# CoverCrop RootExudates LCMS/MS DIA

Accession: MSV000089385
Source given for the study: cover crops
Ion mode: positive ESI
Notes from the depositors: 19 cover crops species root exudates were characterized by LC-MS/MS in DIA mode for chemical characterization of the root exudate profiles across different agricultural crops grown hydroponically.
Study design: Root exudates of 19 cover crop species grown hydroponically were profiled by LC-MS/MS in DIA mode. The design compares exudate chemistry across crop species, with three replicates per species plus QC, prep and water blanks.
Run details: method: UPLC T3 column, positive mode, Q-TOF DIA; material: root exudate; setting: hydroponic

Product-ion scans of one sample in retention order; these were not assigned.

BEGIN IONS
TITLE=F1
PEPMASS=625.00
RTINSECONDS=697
98.9619 140
100.0761 137
124.0870 101
134.0968 296
201.0472 261
279.0948 279
282.2224 999
283.2261 217
284.2955 151
292.2069 82
301.0756 111
301.2137 139
313.1688 288
315.1637 126
320.2952 88
369.2976 81
385.1794 81
413.3249 149
441.2958 85
443.3268 304
457.2937 134
457.3489 164
466.5356 151
481.3298 332
482.3327 118
483.3669 112
487.3607 109
501.3759 116
503.3121 445
504.3159 120
505.3507 84
540.5365 132
545.2753 220
564.6089 107
566.6241 193
623.3769 177
END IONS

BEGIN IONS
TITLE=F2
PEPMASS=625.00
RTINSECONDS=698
98.9617 182
100.0759 148
124.0871 121
134.0970 306
201.0472 355
228.2331 153
279.0947 347
282.2226 999
283.2257 223
284.2958 187
301.0759 152
301.2121 132
313.1685 320
315.1631 152
320.2954 110
369.3018 115
413.3238 180
441.3009 130
443.3161 116
443.3332 248
457.2949 156
457.3475 207
466.5357 125
479.2650 120
481.3297 373
482.3343 105
483.3672 124
487.3606 115
501.3761 141
503.3116 514
504.3156 133
519.3096 110
540.5372 217
545.2750 290
566.6232 209
623.3792 130
END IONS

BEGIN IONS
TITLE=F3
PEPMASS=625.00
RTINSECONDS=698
98.9623 279
100.0766 293
124.0868 213
134.0967 311
201.0474 517
228.2328 341
279.0944 521
282.2227 999
283.2255 265
284.2957 263
290.1917 158
301.0764 253
301.2121 156
313.1678 417
315.1629 200
320.2958 151
349.2560 181
369.2990 150
399.3070 171
405.3411 170
413.3230 256
441.3005 180
443.3309 430
457.2914 194
457.3478 337
479.2649 185
481.3298 358
483.3675 178
487.3588 235
501.3754 174
503.3117 554
504.3184 157
519.3043 221
540.5363 352
545.2754 452
566.6249 367
END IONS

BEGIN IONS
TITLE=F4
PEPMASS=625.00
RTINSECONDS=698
98.9618 434
100.0765 526
109.1015 230
124.0877 417
134.0970 279
201.0476 838
228.2332 764
279.0945 824
282.2229 999
284.2955 407
290.1922 343
292.2066 241
301.0759 424
313.1683 480
315.1636 251
320.2970 270
327.2729 256
344.3321 292
349.2554 398
369.2981 297
399.3073 239
413.3250 496
441.2989 252
443.3332 605
457.2933 320
457.3454 620
479.2641 331
481.3290 295
487.3595 345
501.3764 380
503.3151 438
519.3046 421
531.3872 249
540.5380 552
545.2748 650
566.6236 552
END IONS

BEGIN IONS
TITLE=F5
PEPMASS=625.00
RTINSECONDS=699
95.0864 251
98.9619 468
100.0761 555
109.1017 250
124.0877 377
201.0467 885
228.2334 883
279.0950 999
282.2222 406
284.2952 339
290.1918 428
292.2066 268
301.0761 457
310.2537 248
313.1682 304
320.2963 300
327.2726 284
332.2971 255
344.3322 299
349.2552 398
356.3317 290
369.2992 293
399.3081 291
413.3247 460
429.3219 257
443.3351 594
457.2917 303
457.3473 787
479.2645 350
487.3603 470
501.3758 342
519.3060 442
531.3882 275
540.5347 411
545.2750 391
566.6228 550
END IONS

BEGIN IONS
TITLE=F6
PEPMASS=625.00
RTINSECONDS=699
95.0867 230
98.9620 506
100.0761 532
109.1016 295
124.0872 403
201.0471 999
228.2330 718
279.0947 930
284.2959 305
290.1915 507
301.0759 411
310.2524 234
320.2953 270
327.2716 327
332.2965 255
344.3319 297
349.2572 412
356.3315 329
369.2976 264
399.3092 265
413.3239 426
429.3210 248
443.3353 611
457.2920 273
457.3461 713
479.2646 302
483.3689 230
487.3596 437
501.3763 376
509.3457 258
519.3073 452
540.5358 313
545.2746 249
545.4037 253
564.6077 378
566.6241 461
END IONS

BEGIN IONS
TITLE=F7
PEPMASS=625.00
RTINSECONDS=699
95.0861 273
98.9618 488
100.0764 663
109.1017 273
124.0878 387
201.0471 999
228.2329 486
276.1755 235
279.0942 906
290.1912 555
292.2077 265
301.0762 275
320.2957 325
324.2702 245
327.2725 280
332.2967 265
344.3315 264
349.2569 320
356.3309 274
369.2990 289
399.2105 272
399.3099 288
413.3252 507
429.3226 275
443.3335 593
457.3454 788
479.2660 307
487.3598 518
501.3779 396
509.3434 276
519.3058 488
545.4046 231
564.6089 552
565.6132 232
566.6226 433
620.4116 269
END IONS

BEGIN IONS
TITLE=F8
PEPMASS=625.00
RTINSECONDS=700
95.0866 260
98.9622 496
100.0760 519
109.1019 245
124.0877 401
201.0475 883
228.2331 279
276.1756 218
279.0946 999
290.1911 553
292.2059 234
301.0758 347
306.2231 219
320.2946 272
324.2702 225
327.2759 249
332.2953 244
344.3318 269
356.3329 290
369.2975 256
399.3081 264
413.3246 464
429.3233 245
443.3352 545
457.2930 244
457.3464 675
479.2628 244
487.3607 463
501.3770 350
509.3462 239
519.3065 339
545.4034 233
564.6074 755
565.6113 300
566.6222 510
620.4133 229
END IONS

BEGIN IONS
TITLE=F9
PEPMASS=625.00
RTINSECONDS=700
95.0865 209
98.9623 447
100.0760 553
109.1025 228
124.0879 389
201.0475 854
229.1419 209
276.1754 228
279.0951 999
290.1912 564
292.2071 262
301.0761 277
310.2533 199
320.2961 270
322.2541 196
324.2689 213
332.2960 229
344.3329 206
356.3321 247
369.2986 237
399.3083 268
413.3243 445
429.3205 198
443.3347 494
457.2922 200
457.3458 603
473.3450 221
479.2626 238
487.3602 381
501.3775 376
509.3456 190
519.3102 257
531.3889 200
564.6094 922
565.6110 300
566.6232 511
END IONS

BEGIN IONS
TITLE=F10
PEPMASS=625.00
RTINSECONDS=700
95.0860 201
98.9619 425
100.0764 519
109.1013 179
124.0875 332
201.0471 878
276.1752 219
279.0944 999
290.1924 571
292.2067 242
301.0769 315
320.2957 278
322.2526 200
324.2688 197
332.2970 241
356.3317 233
369.2985 213
399.3089 270
413.3253 407
429.3214 194
435.3011 185
443.3347 461
457.2936 226
457.3491 526
473.3442 209
479.2618 184
487.3596 374
501.3775 328
531.3878 196
545.4026 217
564.6094 805
565.6126 306
566.6236 528
567.6290 187
598.3979 187
620.4124 225
END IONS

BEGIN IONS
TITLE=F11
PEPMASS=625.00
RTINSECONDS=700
98.9617 450
100.0763 505
109.1016 183
124.0871 405
201.0469 961
276.1760 225
279.0950 999
290.1911 588
291.1946 186
292.2062 265
301.0759 277
310.2527 185
320.2944 291
322.2518 185
324.2689 182
332.2961 229
356.3303 264
359.2552 205
369.2979 235
399.3084 301
413.3247 420
429.3197 200
435.3002 218
443.3352 560
457.2916 221
457.3503 554
473.3413 198
479.2625 229
487.3592 363
501.3779 332
531.3848 197
545.4008 197
564.6087 804
565.6117 321
566.6233 457
620.4118 205
END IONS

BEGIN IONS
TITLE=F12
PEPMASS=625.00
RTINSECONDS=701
95.0863 199
98.9620 486
100.0764 599
124.0878 403
201.0473 999
229.1418 199
276.1749 210
279.0942 971
290.1909 579
291.1952 195
292.2070 284
301.0766 305
306.2224 217
310.2533 201
320.2960 295
322.2522 221
324.2692 263
332.2954 256
356.3318 288
359.2547 275
369.2986 265
399.3082 270
413.3240 463
436.3404 193
443.3339 592
457.2927 198
457.3503 587
479.2642 213
487.3593 408
501.3760 297
531.3869 223
545.4039 204
564.6084 769
565.6122 259
566.6232 384
620.4125 270
END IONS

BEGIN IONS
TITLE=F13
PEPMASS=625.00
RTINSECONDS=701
98.9619 491
100.0762 564
100.9581 222
124.0872 423
201.0472 926
229.1422 203
276.1736 197
279.0939 999
290.1917 520
292.2056 310
301.0761 303
312.2685 212
320.2392 201
320.2952 309
324.2697 211
332.2958 269
356.3317 281
359.2536 263
369.2968 202
399.3090 294
413.3251 402
429.3193 214
436.3400 252
443.3339 565
457.2941 246
457.3508 564
479.2623 221
487.3615 311
501.3785 347
531.3889 248
545.4031 215
564.6085 620
565.6124 251
566.6249 353
598.3992 238
620.4111 205
END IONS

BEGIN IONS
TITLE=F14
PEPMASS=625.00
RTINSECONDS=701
98.9624 511
100.0764 506
109.1020 199
124.0880 420
201.0475 952
279.0948 999
290.1909 469
292.2060 319
301.0769 277
306.2236 228
310.2532 180
320.2383 201
320.2962 284
322.2530 192
324.2688 251
327.2760 229
332.2969 251
349.2569 215
356.3313 241
359.2556 247
369.2984 233
399.3081 242
413.3241 367
425.2897 180
436.3407 219
443.3335 481
457.3504 466
473.3468 199
479.2641 223
487.3616 343
501.3754 311
531.3869 191
564.6087 552
565.6115 202
566.6219 289
620.4141 220
END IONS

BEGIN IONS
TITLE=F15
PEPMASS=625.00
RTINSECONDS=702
98.9618 462
100.0762 597
109.1025 210
124.0873 442
201.0470 999
279.0939 970
290.1902 503
292.2059 291
301.0751 271
302.1918 200
306.2230 218
312.2712 225
320.2376 210
320.2951 310
324.2680 241
327.2730 222
332.2958 278
336.2693 236
344.3311 209
349.2565 225
356.3307 265
359.2525 278
399.3078 314
413.3247 341
425.2964 312
443.3329 565
457.3503 515
473.3452 201
487.3597 391
501.3754 310
509.3463 261
531.3865 224
564.6096 533
565.6132 235
566.6244 442
598.3969 209
END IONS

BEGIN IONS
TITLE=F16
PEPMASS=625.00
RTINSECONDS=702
98.9619 419
100.0763 600
109.1016 203
124.0871 393
201.0469 903
229.1421 231
276.1765 208
279.0942 999
290.1915 464
292.2063 332
301.0760 325
304.2075 195
306.2222 267
312.2691 282
320.2950 333
322.2537 210
324.2678 222
332.2974 233
344.3308 289
349.2567 255
356.3317 269
359.2528 255
369.2986 280
399.3079 293
413.3246 404
425.3017 383
443.3335 587
457.3517 561
479.2626 225
487.3604 348
501.3773 340
509.3466 424
531.3863 230
545.4014 204
564.6091 465
566.6229 506
END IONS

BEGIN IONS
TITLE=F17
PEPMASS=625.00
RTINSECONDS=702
98.9617 505
100.0762 598
109.1027 205
124.0874 455
201.0474 880
276.1741 203
279.0944 999
290.1911 510
292.2066 378
298.3114 235
301.0760 281
306.2225 242
310.2542 213
312.2687 236
320.2966 352
324.2682 265
332.2942 251
344.3311 316
356.3315 301
369.2982 214
399.3083 316
413.3240 406
425.2994 639
443.3333 600
457.2934 215
457.3506 488
479.2643 245
487.3611 350
501.3759 335
509.3453 656
510.3517 201
531.3872 229
564.6077 449
566.6237 564
567.6270 200
598.3987 251
END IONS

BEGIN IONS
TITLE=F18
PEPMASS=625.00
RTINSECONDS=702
98.9617 426
100.0761 568
124.0874 438
201.0470 978
279.0950 999
280.0970 202
284.2945 223
290.1912 353
292.2065 382
298.3114 250
301.0772 330
312.2698 290
320.2956 292
324.2691 232
332.2949 263
338.2848 198
344.3324 288
356.3316 228
399.3080 323
413.3242 453
425.3012 861
426.3046 220
443.3342 530
457.2946 205
457.3507 466
473.3439 207
479.2651 241
487.3603 391
501.3753 366
509.3458 824
510.3483 256
531.3878 223
564.6088 461
566.6231 508
567.6292 199
598.3986 240
END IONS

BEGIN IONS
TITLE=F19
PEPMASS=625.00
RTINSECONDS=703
95.0862 192
98.9621 426
100.0757 486
109.1019 208
124.0869 380
201.0472 859
229.1414 215
279.0942 974
284.2950 263
290.1906 328
292.2060 301
301.0755 261
304.2054 199
306.2220 222
312.2692 243
320.2955 276
324.2689 231
332.2963 278
344.3305 268
356.3320 220
399.3066 302
413.3233 399
425.3017 999
426.3065 256
443.3336 500
447.2881 210
457.2947 196
457.3500 535
473.3443 208
485.3485 191
487.3617 340
501.3749 338
509.3451 824
510.3489 226
564.6080 442
566.6216 367
END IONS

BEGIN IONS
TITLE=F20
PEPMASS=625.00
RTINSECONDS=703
95.0861 256
98.9616 419
100.0765 512
124.0875 417
133.0878 220
201.0468 928
279.0941 997
290.1903 212
292.2084 350
301.0752 260
304.2071 260
306.2216 206
312.2699 248
320.2951 339
322.2527 204
324.2696 265
332.2951 282
344.3301 277
356.3319 259
399.3084 285
413.3236 382
425.3022 999
426.3049 289
429.3196 193
439.3787 226
443.3334 484
457.2921 193
457.3495 462
479.2635 204
487.3597 375
501.3752 295
509.3458 724
510.3481 206
531.3882 210
564.6088 378
566.6218 290
END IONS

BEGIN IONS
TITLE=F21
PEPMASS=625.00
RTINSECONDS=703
95.0862 215
98.9624 438
100.0760 524
109.1015 184
124.0873 373
201.0472 942
229.1426 220
279.0945 999
292.2068 310
301.0763 314
304.2077 217
306.2227 223
310.2549 192
320.2964 322
322.2544 197
324.2693 256
332.2959 213
344.3321 276
356.3323 243
399.3077 255
413.3241 388
425.3011 809
426.3040 196
439.3795 507
443.3348 483
447.2868 177
457.2933 209
457.3513 425
473.3439 188
487.3593 343
501.3762 298
509.3461 477
545.4031 174
559.4205 184
564.6073 291
576.3857 180
END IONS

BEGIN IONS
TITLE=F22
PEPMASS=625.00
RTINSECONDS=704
95.0857 251
98.9620 454
100.0762 616
109.1023 264
124.0865 413
135.1177 225
201.0471 999
229.1427 230
279.0942 967
292.2069 291
301.0762 306
304.2062 282
312.2700 269
320.2959 450
322.2530 230
324.2704 261
332.2947 275
344.3336 300
356.3320 241
369.2989 257
399.3103 322
413.3238 399
425.3020 775
426.3056 225
439.3792 897
440.3820 257
443.3347 570
457.2927 237
457.3492 608
487.3616 362
501.3768 338
509.3416 306
531.3882 239
559.4188 213
564.6084 338
566.6232 275
END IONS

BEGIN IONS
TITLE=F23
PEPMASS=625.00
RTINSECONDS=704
95.0867 235
98.9616 365
100.0760 438
124.0873 354
201.0470 825
229.1416 159
279.0950 957
280.0963 166
292.2065 245
301.0766 271
304.2079 207
306.2226 165
310.2541 175
312.2696 183
320.2962 365
322.2534 186
324.2705 231
332.2960 218
344.3320 214
356.3321 199
399.3084 243
413.3239 284
425.3010 364
439.3794 999
440.3822 280
443.3357 370
457.3495 415
487.3609 263
501.3774 227
531.3880 165
545.4019 179
554.3687 191
559.4199 165
564.6089 281
566.6242 274
576.3856 167
END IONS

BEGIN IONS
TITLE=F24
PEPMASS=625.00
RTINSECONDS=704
95.0868 149
98.9621 275
100.0763 354
109.1027 145
124.0875 253
201.0473 579
279.0945 606
292.2063 165
301.0769 149
304.2083 134
310.2536 123
320.2953 250
322.2533 132
324.2713 163
332.2951 138
344.3311 133
356.3327 146
358.3477 125
399.3094 190
413.3245 227
425.2993 156
429.3206 121
439.3790 999
440.3818 258
443.3351 283
457.3504 295
473.3452 121
479.2647 133
487.3609 207
501.3772 169
554.3701 126
559.4186 122
564.6099 220
566.6240 295
576.3874 149
602.3811 155
END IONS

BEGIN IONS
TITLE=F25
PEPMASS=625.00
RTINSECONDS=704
95.0861 119
98.9620 235
100.0761 282
124.0875 201
201.0476 529
229.1425 112
279.0948 637
292.2065 113
301.0756 175
306.2228 125
310.2545 111
320.2950 191
322.2542 119
324.2708 160
332.2965 134
356.3316 120
358.3474 139
399.3089 163
413.3239 178
427.2120 150
429.3200 120
439.3792 999
440.3818 265
441.3152 118
443.3344 272
457.3490 261
473.3427 138
479.2649 120
487.3595 200
501.3770 164
554.3706 153
559.4182 120
564.6095 185
566.6229 284
576.3834 130
602.3804 146
END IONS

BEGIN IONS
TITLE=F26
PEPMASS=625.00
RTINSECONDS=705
95.0858 121
98.9624 246
100.0761 318
100.9577 110
109.1008 120
124.0877 249
201.0470 605
279.0944 627
280.0980 114
290.1923 122
301.0765 183
304.2071 113
306.2227 127
312.2700 112
320.2954 193
324.2688 153
332.2955 153
358.3475 155
399.3077 166
413.3250 210
427.2101 147
439.3788 999
440.3820 281
443.3355 305
457.3499 285
480.5511 114
487.3596 256
501.3746 150
531.3906 110
554.3690 180
559.4186 123
564.6093 202
566.6238 282
576.3862 168
590.3845 117
602.3819 165
END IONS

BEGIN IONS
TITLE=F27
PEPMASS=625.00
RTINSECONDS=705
95.0860 157
98.9619 304
100.0763 355
109.1014 144
124.0865 266
201.0472 594
279.0945 604
284.2952 276
290.1899 142
301.0758 169
306.2217 146
320.2944 212
322.2530 138
324.2710 177
332.2950 159
356.3316 148
358.3482 216
399.3105 199
413.3235 209
427.2119 223
439.3788 999
440.3820 292
441.3181 180
443.3331 332
457.3492 316
480.5521 183
487.3596 256
501.3745 158
554.3719 254
554.8749 157
559.4197 152
564.6086 173
566.6229 265
576.3879 186
590.3828 160
602.3815 159
END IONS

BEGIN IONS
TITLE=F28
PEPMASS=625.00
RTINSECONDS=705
95.0858 183
98.9623 379
100.0763 509
124.0879 353
201.0470 736
278.1011 199
279.0945 804
284.2955 969
290.1916 209
301.0764 227
320.2961 273
324.2686 198
332.2959 221
356.3311 177
358.3478 340
399.3088 226
413.3245 306
427.2111 275
429.3228 178
439.3786 999
440.3819 301
441.3178 248
443.3333 425
457.3490 439
480.5515 251
487.3602 388
501.3771 234
519.3061 242
531.3869 183
554.3703 331
554.8745 230
564.6096 176
566.6246 264
576.3845 180
590.3861 258
602.3788 180
END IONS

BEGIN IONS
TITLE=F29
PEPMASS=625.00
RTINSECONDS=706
57.0701 94
58.0291 142
67.0542 118
69.0707 115
69.9943 210
81.0709 145
95.0861 143
98.9621 283
100.0761 381
100.9582 110
109.1017 125
124.0874 205
124.9651 98
201.0474 290
278.1006 97
279.0950 418
284.2963 999
285.3004 178
301.0765 122
320.2953 101
324.2693 93
332.2963 89
358.3484 158
413.3276 130
427.2121 132
439.3792 318
441.3174 124
443.3341 196
457.3484 168
480.5527 99
487.3636 136
501.3780 105
519.3068 108
554.3728 187
554.8708 94
590.3870 89
END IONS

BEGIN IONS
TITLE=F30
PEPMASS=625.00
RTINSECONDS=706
95.0861 52
98.9619 82
100.0760 112
109.1022 49
124.0874 88
201.0471 186
250.1769 44
278.1010 70
279.0945 207
284.2955 999
285.2989 188
290.1914 55
301.0765 53
320.2961 62
324.2695 54
332.2953 61
358.3484 93
399.3076 58
406.3299 55
413.3246 74
427.2122 76
439.3782 143
441.3161 67
443.3332 91
457.3494 99
480.5522 49
485.3463 57
487.3588 81
501.3767 53
519.3072 67
554.3712 107
554.8728 57
564.6094 56
565.2749 121
576.3841 51
590.3810 51
END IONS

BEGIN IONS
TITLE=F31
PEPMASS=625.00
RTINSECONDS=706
98.9619 48
100.0766 69
124.0873 49
201.0470 113
279.0947 140
284.2958 999
285.2988 197
358.3477 53
413.3252 40
427.2120 48
439.3791 60
443.3333 61
457.3496 56
485.3462 45
487.3598 48
554.3707 77
554.8730 44
564.6065 43
565.2761 143
END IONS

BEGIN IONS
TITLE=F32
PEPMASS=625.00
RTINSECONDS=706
100.0762 53
201.0468 89
279.0946 105
284.2955 999
285.2990 199
427.2115 40
443.3347 45
457.3489 42
554.3705 58
565.2751 166
566.2795 49
END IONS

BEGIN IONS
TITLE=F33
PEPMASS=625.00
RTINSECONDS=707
100.0760 42
201.0469 71
279.0948 87
284.2956 999
285.2991 196
554.3721 58
565.2759 205
566.2790 56
END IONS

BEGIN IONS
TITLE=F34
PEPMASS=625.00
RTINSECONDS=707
100.0761 47
201.0468 78
279.0943 97
284.2955 999
285.2990 197
443.3346 41
554.3729 73
565.2751 274
566.2781 75
566.6227 43
END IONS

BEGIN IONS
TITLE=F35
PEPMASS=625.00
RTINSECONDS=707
98.9620 45
100.0767 58
124.0874 44
201.0472 111
279.0945 113
284.2957 999
285.2992 189
427.2110 53
443.3350 49
457.3508 45
554.3712 93
554.8714 48
565.2759 361
566.2789 104
566.6240 57
END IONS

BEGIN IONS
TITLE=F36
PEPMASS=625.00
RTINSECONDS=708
98.9619 60
100.0762 92
124.0871 70
201.0466 157
279.0945 178
284.2954 999
285.2988 196
301.0761 46
320.2960 40
332.2969 40
399.3084 40
406.3307 52
413.3235 47
427.2112 84
443.3325 74
457.3493 64
487.3600 58
501.3756 43
515.3887 55
529.3701 46
554.3707 166
554.8724 105
555.3748 41
565.2756 517
566.2784 138
566.6234 83
573.3972 43
END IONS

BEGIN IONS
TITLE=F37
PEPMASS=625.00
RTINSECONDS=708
98.9620 104
100.0758 145
124.0872 118
133.0869 64
201.0471 255
279.0939 292
284.2953 999
285.2983 185
292.2061 68
301.0763 88
304.2065 80
306.2216 64
320.2970 65
332.2950 60
358.3468 61
360.3244 66
399.3086 86
406.3311 98
413.3230 86
427.2106 166
443.3339 138
457.3495 123
487.3612 96
501.3772 73
513.3719 62
515.3868 111
523.3633 68
523.4719 107
554.3701 293
554.8719 195
555.3746 71
565.2750 760
566.2783 214
566.6226 136
573.3939 87
617.4263 85
END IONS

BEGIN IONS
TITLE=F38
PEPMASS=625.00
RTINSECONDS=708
95.0858 115
98.9623 200
100.0766 261
124.0874 187
201.0464 442
228.2328 161
279.0938 502
284.2957 891
285.2986 149
292.2067 117
301.0775 155
304.2071 147
310.3109 113
320.2968 120
324.2684 122
399.3098 124
413.3240 161
427.2113 296
443.3341 247
457.3500 186
473.3434 113
487.3606 158
501.3776 138
515.3891 185
523.3613 167
523.4733 301
554.3715 581
554.8730 331
555.3745 124
564.6085 123
565.2756 999
566.2806 287
566.6235 166
573.3980 139
573.4737 193
617.4235 149
END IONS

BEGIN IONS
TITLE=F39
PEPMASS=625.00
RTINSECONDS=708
98.9616 247
100.0760 366
124.0874 280
201.0471 616
228.2330 541
229.1427 147
279.0943 686
284.2955 550
301.0765 218
304.2073 189
306.2216 152
310.3115 286
324.2698 153
332.2956 197
358.3479 159
399.3102 205
413.3242 237
427.2116 398
443.3320 299
457.3496 299
473.3394 168
487.3595 212
501.3760 183
515.3889 254
523.3608 323
523.4739 434
554.3715 907
554.8727 483
555.3715 202
564.6091 243
565.2754 999
566.2776 247
566.6271 198
573.4720 539
574.4747 197
617.4271 156
END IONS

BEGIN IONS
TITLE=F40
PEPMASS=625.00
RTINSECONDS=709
98.9616 241
100.0759 370
124.0875 313
201.0467 666
228.2328 999
229.1427 148
276.1765 154
279.0943 689
284.2948 266
290.1898 150
292.2061 148
301.0771 249
304.2074 194
310.3118 571
320.2964 185
324.2686 150
332.2958 166
399.3099 208
413.3239 225
427.2115 401
443.3347 336
457.3495 301
473.3416 165
487.3607 223
501.3755 170
515.3884 210
523.3615 363
523.4728 374
554.3703 830
554.8736 483
555.3727 173
564.6080 296
565.2757 755
566.2801 184
573.4723 799
574.4750 276
END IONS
